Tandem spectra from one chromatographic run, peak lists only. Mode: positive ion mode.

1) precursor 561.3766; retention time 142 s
{"mz_values": [524.3696, 545.4003, 561.3744],
 "intensity_values": [195, 1000, 492]}

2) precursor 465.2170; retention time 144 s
{"mz_values": [220.1264, 223.1482, 235.1488, 237.1627, 301.1400, 331.1472, 342.3724, 382.2428, 382.2919, 465.2173],
 "intensity_values": [81, 42, 255, 48, 54, 175, 1000, 33, 55, 39]}

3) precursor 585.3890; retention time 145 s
{"mz_values": [133.0860, 219.1743, 220.1778, 301.1410, 342.3738, 371.2278, 372.2309, 568.4491, 579.2801, 585.3897],
 "intensity_values": [167, 163, 221, 1000, 175, 271, 318, 123, 232, 449]}

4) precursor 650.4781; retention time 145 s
{"mz_values": [219.1742, 220.1786, 221.1820, 301.1405, 371.2289, 372.2288, 568.4540, 585.3940, 585.4756],
 "intensity_values": [68, 76, 37, 115, 103, 119, 55, 196, 1000]}

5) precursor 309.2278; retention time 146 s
{"mz_values": [149.0230, 150.0261, 151.0274, 205.0869, 206.0919, 207.0916, 281.1695, 281.1886, 309.2278],
 "intensity_values": [568, 693, 1000, 55, 94, 138, 161, 34, 103]}

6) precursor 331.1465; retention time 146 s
{"mz_values": [59.0631, 149.0228, 150.0273, 151.0288, 207.0913, 220.1261, 235.1492, 309.2104, 314.1466, 331.1495],
 "intensity_values": [85, 764, 818, 1000, 200, 404, 448, 136, 98, 388]}

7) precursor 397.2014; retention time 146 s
{"mz_values": [119.0877, 220.1293, 235.1535, 331.2125, 335.1292, 335.2587, 337.1596, 337.2184, 337.2716, 397.2041],
 "intensity_values": [236, 444, 382, 481, 1000, 538, 202, 704, 357, 291]}

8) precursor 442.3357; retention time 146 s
{"mz_values": [220.1214, 235.1453, 331.2127, 335.1291, 335.2561, 337.2089, 340.2293, 397.2035, 397.2930, 425.3159],
 "intensity_values": [58, 92, 62, 153, 69, 109, 63, 87, 1000, 96]}

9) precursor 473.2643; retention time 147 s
{"mz_values": [59.0632, 331.2067, 335.1224, 337.2152, 340.2219, 397.1895, 397.2943, 425.3096, 442.3664, 473.2647],
 "intensity_values": [546, 61, 136, 77, 115, 81, 1000, 160, 60, 559]}

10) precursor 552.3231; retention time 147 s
{"mz_values": [133.0871, 177.1116, 239.1503, 283.1762, 479.3953, 482.3283, 496.4223, 552.3274],
 "intensity_values": [77, 110, 36, 729, 206, 57, 1000, 77]}

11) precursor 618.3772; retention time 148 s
{"mz_values": [88.1128, 203.1416, 219.1747, 496.4230, 583.3867, 618.3771],
 "intensity_values": [50, 32, 1000, 42, 569, 137]}

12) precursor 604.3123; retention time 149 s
{"mz_values": [133.0860, 177.1140, 239.1488, 327.2020, 413.3310, 435.3704, 452.3971, 523.4222, 540.4453, 604.3162],
 "intensity_values": [41, 52, 329, 312, 37, 249, 464, 130, 1000, 546]}

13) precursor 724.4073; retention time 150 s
{"mz_values": [88.1137, 659.2927, 695.3621, 724.4125],
 "intensity_values": [191, 64, 673, 1000]}

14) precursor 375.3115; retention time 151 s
{"mz_values": [145.0996, 149.0236, 239.2339, 269.2249, 269.2412, 313.1720, 313.2658, 317.1133, 357.2200, 357.2975],
 "intensity_values": [92, 292, 96, 325, 74, 115, 100, 305, 85, 1000]}

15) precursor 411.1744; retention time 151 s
{"mz_values": [133.0644, 149.0238, 205.0830, 269.2259, 313.1447, 317.1114, 357.2302, 357.2995, 375.3119, 411.1714],
 "intensity_values": [116, 163, 110, 312, 221, 193, 132, 1000, 345, 751]}

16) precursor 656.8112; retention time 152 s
{"mz_values": [457.3504, 501.3741, 581.2418, 583.2492, 584.2525, 637.3035, 638.3080, 639.3112, 640.3144, 654.3306],
 "intensity_values": [658, 470, 273, 237, 101, 1000, 99, 663, 388, 179]}

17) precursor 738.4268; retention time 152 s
{"mz_values": [102.1283, 581.2415, 637.3029, 639.3176, 640.3123, 659.2826, 675.2618, 738.4187],
 "intensity_values": [171, 63, 179, 61, 39, 191, 1000, 671]}

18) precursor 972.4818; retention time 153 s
{"mz_values": [581.2410, 637.3021, 638.3087, 654.3296, 655.3348, 675.2609, 738.4212, 972.4771],
 "intensity_values": [113, 1000, 218, 414, 76, 74, 83, 143]}

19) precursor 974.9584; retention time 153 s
{"mz_values": [581.2417, 637.3034, 638.3086, 654.3311, 655.3312, 659.2850, 660.2866, 972.4778, 972.9783, 974.9561],
 "intensity_values": [153, 1000, 196, 145, 34, 282, 52, 101, 64, 71]}

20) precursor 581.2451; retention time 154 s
{"mz_values": [337.0245, 393.0833, 397.2069, 525.1800, 531.2766, 553.2579, 581.2437],
 "intensity_values": [43, 34, 31, 105, 494, 1000, 705]}

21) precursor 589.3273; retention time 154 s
{"mz_values": [59.0636, 337.0256, 393.0884, 469.1177, 525.1792, 531.2706, 553.2566, 581.2448, 589.3276],
 "intensity_values": [281, 57, 38, 24, 110, 220, 429, 535, 1000]}

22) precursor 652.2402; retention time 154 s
{"mz_values": [525.1783, 531.2749, 553.2553, 581.2397, 589.3282, 635.2848],
 "intensity_values": [72, 140, 300, 387, 1000, 40]}

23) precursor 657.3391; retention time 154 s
{"mz_values": [553.2556, 581.2432, 582.2394, 583.2501, 584.2522, 589.3284, 637.3079, 638.3074, 640.3151, 657.3408],
 "intensity_values": [75, 153, 53, 81, 233, 290, 171, 170, 1000, 272]}

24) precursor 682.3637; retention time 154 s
{"mz_values": [581.2441, 583.2517, 584.2548, 637.3054, 638.3124, 640.3157, 657.3385, 659.2888, 660.2858, 682.3634],
 "intensity_values": [131, 151, 429, 248, 189, 1000, 164, 339, 307, 398]}

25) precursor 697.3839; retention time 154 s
{"mz_values": [525.1795, 581.2432, 637.3052, 640.3159, 682.3623],
 "intensity_values": [62, 263, 1000, 47, 39]}

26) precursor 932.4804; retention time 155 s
{"mz_values": [525.1824, 581.2435, 637.3058, 654.3307, 697.3671, 710.3951, 737.4067, 932.4887],
 "intensity_values": [43, 238, 1000, 405, 30, 98, 88, 69]}

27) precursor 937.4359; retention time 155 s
{"mz_values": [301.1410, 581.2408, 637.3053, 654.3329, 659.2875, 710.3929, 737.4041, 932.4783, 937.4402],
 "intensity_values": [229, 212, 1000, 302, 418, 42, 43, 62, 456]}

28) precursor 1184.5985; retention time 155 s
{"mz_values": [301.1416, 397.2010, 531.2739, 548.3021, 637.3067, 654.3291, 659.2874, 937.4420, 1184.6021],
 "intensity_values": [56, 48, 1000, 207, 183, 70, 184, 145, 600]}

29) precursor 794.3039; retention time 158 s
{"mz_values": [581.2427, 637.3054, 638.3087, 639.3105, 654.3307, 655.3355, 659.2899, 735.2746, 753.2692, 794.3103],
 "intensity_values": [109, 542, 502, 184, 198, 196, 102, 1000, 331, 454]}

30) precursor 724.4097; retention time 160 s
{"mz_values": [88.1135, 695.3615, 722.0997, 724.4107],
 "intensity_values": [158, 248, 8, 1000]}

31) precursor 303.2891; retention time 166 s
{"mz_values": [59.0627, 89.0636, 97.1027, 107.0773],
 "intensity_values": [1000, 123, 385, 539]}

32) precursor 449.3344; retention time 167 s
{"mz_values": [59.0629, 298.2747, 341.0946, 358.2960, 358.3668, 449.3388],
 "intensity_values": [69, 161, 82, 1000, 214, 57]}

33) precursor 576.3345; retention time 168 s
{"mz_values": [119.0863, 184.0736, 466.3291, 520.3773, 531.2722, 538.3866, 576.3321],
 "intensity_values": [40, 151, 128, 79, 72, 1000, 70]}

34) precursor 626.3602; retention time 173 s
{"mz_values": [88.1131, 301.1411, 579.2954, 579.3638, 579.5372, 626.3597],
 "intensity_values": [230, 517, 64, 23, 21, 1000]}

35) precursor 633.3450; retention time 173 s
{"mz_values": [301.1425, 579.3006, 626.3580, 633.3528],
 "intensity_values": [151, 31, 1000, 150]}

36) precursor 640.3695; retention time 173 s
{"mz_values": [102.1283, 301.1397, 626.3603, 633.3453, 633.3839, 633.4205, 640.3777],
 "intensity_values": [95, 135, 1000, 188, 135, 80, 347]}

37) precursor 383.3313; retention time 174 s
{"mz_values": [59.0640, 149.0205, 301.1402, 335.1245, 335.1570, 335.2427, 335.2874, 365.3150, 365.3356, 383.3275],
 "intensity_values": [39, 24, 364, 405, 40, 31, 39, 30, 36, 1000]}

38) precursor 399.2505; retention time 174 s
{"mz_values": [59.0641, 175.0147, 299.1675, 301.1432, 335.1266, 381.3158, 383.1340, 383.2833, 383.3310, 399.2548],
 "intensity_values": [43, 41, 48, 309, 121, 39, 52, 52, 1000, 160]}

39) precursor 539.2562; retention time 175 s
{"mz_values": [131.0846, 159.0802, 175.0156, 231.0769, 301.1399, 383.3307, 399.2477, 399.3127, 483.1918, 539.2546],
 "intensity_values": [65, 624, 134, 121, 66, 285, 70, 107, 144, 1000]}

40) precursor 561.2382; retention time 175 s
{"mz_values": [159.0807, 175.0151, 231.0789, 383.3338, 399.2594, 399.3138, 483.1904, 539.2526, 539.3890, 561.2321],
 "intensity_values": [230, 76, 70, 120, 53, 39, 152, 1000, 51, 916]}

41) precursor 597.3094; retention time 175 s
{"mz_values": [59.0630, 383.3276, 455.1320, 483.1959, 539.2558, 561.2336, 561.3665, 561.4089, 597.3076],
 "intensity_values": [160, 42, 36, 36, 326, 563, 19, 39, 1000]}

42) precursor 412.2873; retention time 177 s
{"mz_values": [59.0499, 59.0621, 87.0475, 175.1346, 203.1188, 275.2606, 377.3362, 395.2659, 395.3549, 412.2826],
 "intensity_values": [248, 514, 277, 274, 197, 599, 235, 1000, 206, 790]}

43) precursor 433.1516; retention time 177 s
{"mz_values": [119.0858, 120.0888, 147.1145, 175.1309, 245.0037, 275.2574, 395.2661, 412.2955, 416.2040, 433.1530],
 "intensity_values": [175, 106, 147, 92, 102, 224, 354, 737, 103, 1000]}

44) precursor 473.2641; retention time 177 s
{"mz_values": [59.0634, 377.0888, 395.2662, 395.3524, 412.2979, 416.2221, 433.1554, 433.3279, 433.3671, 473.2621],
 "intensity_values": [481, 150, 221, 88, 333, 122, 1000, 131, 127, 839]}

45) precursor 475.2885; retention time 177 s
{"mz_values": [59.0637, 377.0963, 395.2676, 412.2893, 416.2202, 433.1531, 433.2444, 473.2658, 473.3365, 473.3915],
 "intensity_values": [66, 57, 113, 112, 62, 536, 70, 1000, 140, 78]}

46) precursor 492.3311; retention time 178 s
{"mz_values": [307.1144, 363.1747, 395.2748, 412.2947, 419.2352, 433.1563, 473.2683, 475.2149, 475.2966, 475.3513],
 "intensity_values": [246, 525, 125, 125, 324, 660, 823, 154, 1000, 307]}

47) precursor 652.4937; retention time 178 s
{"mz_values": [309.2804, 363.1737, 373.1007, 475.2999, 492.3400, 539.2549, 556.2676, 556.3626, 556.4391, 652.5008],
 "intensity_values": [450, 154, 144, 394, 213, 604, 431, 167, 610, 1000]}

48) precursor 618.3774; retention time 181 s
{"mz_values": [88.1136, 309.2790, 435.1743, 531.2726, 553.2557, 569.2336, 569.3999, 589.3264, 608.4647, 618.3793],
 "intensity_values": [188, 193, 43, 121, 562, 126, 107, 1000, 212, 232]}

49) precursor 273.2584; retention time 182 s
{"mz_values": [123.1198, 135.1162, 149.0230, 149.1318, 163.1477, 179.1091, 191.1764, 217.1954, 235.1693, 273.2558],
 "intensity_values": [194, 203, 980, 277, 484, 256, 179, 153, 1000, 420]}

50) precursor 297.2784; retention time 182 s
{"mz_values": [149.0234, 150.0271, 163.1469, 179.1076, 235.1673, 235.1817, 265.2505, 273.1686, 273.2600, 280.1631],
 "intensity_values": [1000, 686, 138, 101, 270, 125, 139, 605, 195, 124]}

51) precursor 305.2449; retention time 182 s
{"mz_values": [149.0222, 150.0258, 205.0840, 206.0911, 235.1725, 273.1660, 273.2566, 280.1585, 280.1911, 305.2488],
 "intensity_values": [1000, 962, 250, 220, 238, 699, 417, 261, 171, 701]}

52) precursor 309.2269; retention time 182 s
{"mz_values": [149.0203, 149.0299, 150.0246, 163.1522, 235.1737, 273.1655, 273.1831, 273.2620, 280.1645, 305.2451],
 "intensity_values": [476, 250, 1000, 285, 243, 482, 218, 301, 271, 692]}

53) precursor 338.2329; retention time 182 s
{"mz_values": [59.0627, 60.0646, 60.0833, 101.0594, 150.0260, 235.1628, 273.1667, 273.2614, 305.2429, 309.2173],
 "intensity_values": [1000, 184, 247, 106, 126, 135, 363, 108, 280, 163]}

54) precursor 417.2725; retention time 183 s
{"mz_values": [159.1160, 235.1729, 273.1638, 280.1755, 305.2402, 312.2984, 338.2304, 353.3065, 371.2076, 417.2758],
 "intensity_values": [86, 95, 108, 119, 127, 89, 238, 107, 135, 1000]}

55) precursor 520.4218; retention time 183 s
{"mz_values": [273.1709, 309.2196, 309.2784, 371.2012, 371.3048, 417.1811, 417.2733, 417.3365, 503.3844, 520.4161],
 "intensity_values": [131, 109, 975, 140, 97, 107, 1000, 94, 192, 444]}

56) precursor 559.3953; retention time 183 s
{"mz_values": [59.0637, 177.1087, 305.2524, 309.2800, 417.2733, 417.3343, 503.3891, 520.3597, 520.4047, 520.4263],
 "intensity_values": [169, 65, 66, 1000, 658, 51, 185, 79, 133, 178]}

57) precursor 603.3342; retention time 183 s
{"mz_values": [59.0640, 301.1404, 309.2775, 417.2808, 503.3900, 520.4150, 559.4050, 579.3019, 579.3887, 579.5378],
 "intensity_values": [39, 1000, 207, 170, 53, 124, 54, 134, 60, 41]}

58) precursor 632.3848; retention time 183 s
{"mz_values": [301.1427, 309.2811, 371.2012, 417.2672, 503.4084, 520.4218, 579.2887, 603.3452, 603.4307, 632.3789],
 "intensity_values": [1000, 208, 65, 204, 76, 120, 123, 149, 66, 664]}

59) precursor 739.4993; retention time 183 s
{"mz_values": [219.1733, 301.1404, 309.2804, 417.2691, 435.1691, 503.3892, 579.2887, 603.3279, 632.3691, 739.4978],
 "intensity_values": [59, 577, 151, 120, 58, 71, 99, 78, 525, 1000]}

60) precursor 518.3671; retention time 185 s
{"mz_values": [159.0654, 327.2921, 345.2953, 367.2812, 381.3012, 402.3600, 415.2231, 415.2786, 441.3228, 518.3739],
 "intensity_values": [227, 75, 41, 1000, 138, 128, 50, 51, 78, 125]}

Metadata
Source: Mus musculus
This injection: material: retinal tissue; method: QTOF positive mode; sex: male; genotype: ABCA1/ABCG1 double knockout, RPE specific (Tyrosinase Cre); time: 1 year old
Data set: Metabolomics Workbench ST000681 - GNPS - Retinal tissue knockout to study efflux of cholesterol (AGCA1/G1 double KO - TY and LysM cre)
